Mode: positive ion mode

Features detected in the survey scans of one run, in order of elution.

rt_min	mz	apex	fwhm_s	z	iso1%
0.47	405.273	7.5e3	9	-	-
0.47	435.308	5.1e3	9	-	-
0.47	448.281	5.0e3	9	-	-
0.47	425.288	4.8e3	4	-	-
0.47	426.281	4.8e3	9	-	-
0.47	416.323	4.5e3	7	-	-
0.47	412.190	4.3e3	9	-	-
0.47	422.245	3.2e3	9	-	-
0.47	430.141	3.2e3	9	-	-
0.47	449.303	3.1e3	9	-	-
0.47	412.379	2.6e3	7	-	-
0.47	433.347	2.3e3	7	-	-
0.47	420.379	2.2e3	8	-	-
0.49	407.314	1.2e4	9	-	-
0.49	439.341	1.2e4	9	-	-
0.49	423.199	1.1e4	9	-	-
0.49	413.338	8.9e3	6	-	-
0.49	430.888	8.0e3	9	-	-
0.49	408.394	8.0e3	9	-	-
0.49	425.399	7.6e3	9	-	-
0.49	403.973	7.1e3	9	3	113
0.49	405.210	6.9e3	9	-	-
0.49	414.430	6.8e3	9	1	34
0.49	428.335	6.1e3	9	-	-
0.49	423.419	5.9e3	9	-	-
0.49	410.436	5.3e3	9	-	-
0.49	445.120	5.1e3	9	-	-
0.49	424.282	5.1e3	9	-	-
0.49	406.231	4.6e3	9	-	-
0.49	438.299	4.4e3	9	-	-
0.49	414.125	4.3e3	9	-	-
0.49	430.990	3.8e3	9	-	-
0.49	419.203	3.5e3	9	-	-
0.49	434.362	3.3e3	9	-	-
0.49	405.022	3.3e3	9	-	-
0.49	402.961	3.2e3	9	-	-
0.49	413.217	3.1e3	9	-	-
0.49	407.045	2.8e3	7	-	-
0.49	405.188	2.7e3	9	-	-
0.49	421.024	2.6e3	9	-	-
0.49	437.862	2.6e3	8	-	-
0.50	402.344	4.2e4	9	-	-
0.50	410.386	3.1e4	9	-	-
0.50	409.162	2.9e4	9	1	28
0.50	401.374	2.6e4	9	-	-
0.50	413.304	1.5e4	9	1	19
0.50	417.336	1.1e4	9	-	-
0.50	441.320	1.0e4	9	-	-
0.50	425.276	1.0e4	9	-	-
0.50	418.163	1.0e4	9	-	-
0.50	437.213	8.1e3	9	-	-
0.50	427.283	7.3e3	9	-	-
0.50	413.376	7.2e3	9	-	-
0.50	424.304	7.0e3	7	-	-
0.50	407.277	6.5e3	9	-	-
0.50	409.232	6.4e3	9	-	-
0.50	442.337	6.2e3	9	-	-
0.50	414.918	5.7e3	9	-	-
0.50	428.991	5.2e3	9	-	-
0.50	433.256	5.1e3	9	-	-
0.50	431.294	5.1e3	9	-	-
0.50	408.385	4.7e3	4	-	-
0.50	448.849	4.4e3	9	-	-
0.50	413.285	3.9e3	9	-	-
0.50	435.234	3.5e3	9	-	-
0.50	407.791	2.9e3	9	-	-
0.50	433.037	2.8e3	6	-	-
0.50	442.462	2.7e3	9	-	-
0.51	409.345	3.9e4	9	1	26
0.51	420.347	3.6e4	9	-	-
0.51	447.292	2.8e4	9	-	-
0.51	427.358	2.7e4	9	-	-
0.51	435.251	2.4e4	9	1	24
0.51	400.379	2.2e4	9	-	-
0.51	431.326	2.1e4	9	1	28
0.51	426.320	1.8e4	9	1	46
0.51	408.341	1.7e4	9	-	-
0.51	406.353	1.5e4	9	-	-
0.51	440.295	1.5e4	9	-	-
0.51	438.503	1.4e4	9	1	28
0.51	407.226	1.4e4	9	-	-
0.51	409.271	1.3e4	9	-	-
0.51	406.293	1.2e4	9	1	35
0.51	407.008	1.1e4	9	-	-
0.51	441.354	1.0e4	9	1	41
0.51	439.357	1.0e4	9	-	-
0.51	415.356	1.0e4	9	-	-
0.51	423.345	9.5e3	9	-	-
0.51	410.288	9.1e3	9	-	-
0.51	447.384	8.6e3	9	-	-
0.51	426.960	8.4e3	9	-	-
0.51	402.394	8.1e3	9	-	-
0.51	424.427	8.0e3	9	-	-
0.51	449.253	7.4e3	9	-	-
0.51	423.308	7.3e3	9	-	-
0.51	436.339	6.7e3	9	-	-
0.51	435.345	6.2e3	9	2	42
0.51	446.255	6.1e3	9	-	-
0.51	432.885	6.0e3	9	3	48
0.51	411.327	5.9e3	9	-	-
0.51	405.911	5.9e3	9	-	-
0.51	447.404	5.6e3	7	-	-
0.51	426.140	5.5e3	9	-	-
0.51	404.351	5.3e3	9	-	-
0.51	425.307	5.3e3	9	-	-
0.51	442.374	4.7e3	9	-	-
0.51	415.175	4.6e3	6	-	-
0.51	441.413	4.6e3	9	-	-
0.51	407.255	4.4e3	9	-	-
0.51	441.209	4.2e3	9	-	-
0.51	408.209	4.2e3	9	-	-
0.51	423.400	3.7e3	9	-	-
0.51	400.415	3.3e3	9	-	-
0.51	418.290	3.2e3	9	-	-
0.51	426.178	3.0e3	6	-	-
0.51	428.306	2.9e3	9	-	-
0.51	449.323	2.8e3	9	-	-
0.51	402.104	2.6e3	9	-	-
0.51	443.186	2.6e3	6	-	-
0.51	445.401	2.6e3	9	-	-
0.51	406.403	2.1e3	4	-	-
0.52	405.373	4.5e4	9	1	31
0.52	422.325	4.3e4	9	-	-
0.52	425.378	4.2e4	9	-	-
0.52	402.358	4.1e4	9	-	-
0.52	412.351	3.2e4	9	-	-
0.52	411.398	2.8e4	9	-	-
0.52	420.855	2.4e4	9	-	-
0.52	403.307	2.4e4	9	1	33
0.52	420.320	2.2e4	9	-	-
0.52	440.381	2.1e4	9	-	-
0.52	404.389	2.0e4	9	1	36
0.52	405.226	2.0e4	9	-	-
0.52	438.379	2.0e4	9	-	-
0.52	417.372	1.9e4	9	-	-
0.52	427.470	1.5e4	9	1	24
0.52	415.321	1.5e4	9	-	-
0.52	405.246	1.5e4	9	-	-
0.52	414.216	1.5e4	9	-	-
0.52	401.994	1.3e4	9	1	30
0.52	410.205	1.1e4	9	-	-
0.52	429.088	1.1e4	9	-	-
0.52	404.993	9.1e3	9	-	-
0.52	401.959	8.4e3	9	-	-
0.52	419.372	8.3e3	9	-	-
0.52	422.287	8.2e3	9	-	-
0.52	426.219	7.8e3	9	-	-
0.52	404.911	7.5e3	9	-	-
0.52	428.262	7.2e3	9	-	-
0.52	431.352	7.2e3	9	-	-
0.52	441.189	7.1e3	9	-	-
0.52	415.250	7.1e3	9	1	32
0.52	433.905	7.0e3	9	-	-
0.52	437.435	6.6e3	9	-	-
0.52	436.372	6.5e3	7	-	-
0.52	428.425	5.5e3	9	-	-
0.52	428.892	5.4e3	9	-	-
0.52	415.037	4.9e3	9	-	-
0.52	423.272	4.4e3	7	-	-
0.52	419.388	4.3e3	9	-	-
0.52	444.368	4.3e3	9	-	-
0.52	437.301	4.3e3	6	-	-
0.52	443.277	4.3e3	9	-	-
0.52	415.284	4.3e3	4	-	-
0.52	418.331	4.1e3	6	-	-
0.52	428.288	3.4e3	9	-	-
0.52	445.852	3.4e3	9	-	-
0.52	419.924	3.4e3	5	-	-
0.52	419.333	3.3e3	9	-	-
0.52	440.446	3.3e3	9	-	-
0.52	442.405	3.0e3	8	-	-
0.52	446.344	3.0e3	9	-	-
0.52	415.941	2.7e3	9	-	-
0.52	432.041	2.1e3	9	-	-
0.52	414.976	2.1e3	5	-	-
0.56	462.338	6.9e3	9	-	-
0.57	473.398	8.8e3	9	2	91
0.57	485.913	7.5e3	9	-	-
0.57	458.401	7.1e3	9	-	-
0.57	476.907	7.1e3	9	-	-
0.57	457.443	6.4e3	9	-	-
0.57	460.239	4.4e3	4	-	-
0.58	454.301	1.5e4	9	-	-
0.58	459.256	1.4e4	9	-	-
0.58	483.346	1.2e4	9	-	-
0.58	452.252	9.1e3	9	-	-
0.58	491.461	6.4e3	9	-	-
0.58	463.952	5.1e3	9	-	-
0.59	453.357	2.7e4	9	-	-
0.59	477.895	2.0e4	9	-	-
0.59	453.486	1.1e4	9	-	-
0.59	493.983	9.3e3	9	-	-
0.59	471.496	6.7e3	9	-	-
0.59	482.493	5.6e3	9	-	-
0.59	467.244	5.5e3	9	-	-
0.59	496.479	5.1e3	7	-	-
0.59	499.858	5.0e3	8	-	-
0.59	450.298	4.9e3	8	-	-
0.59	495.213	4.9e3	5	-	-
0.60	465.267	1.4e4	9	-	-
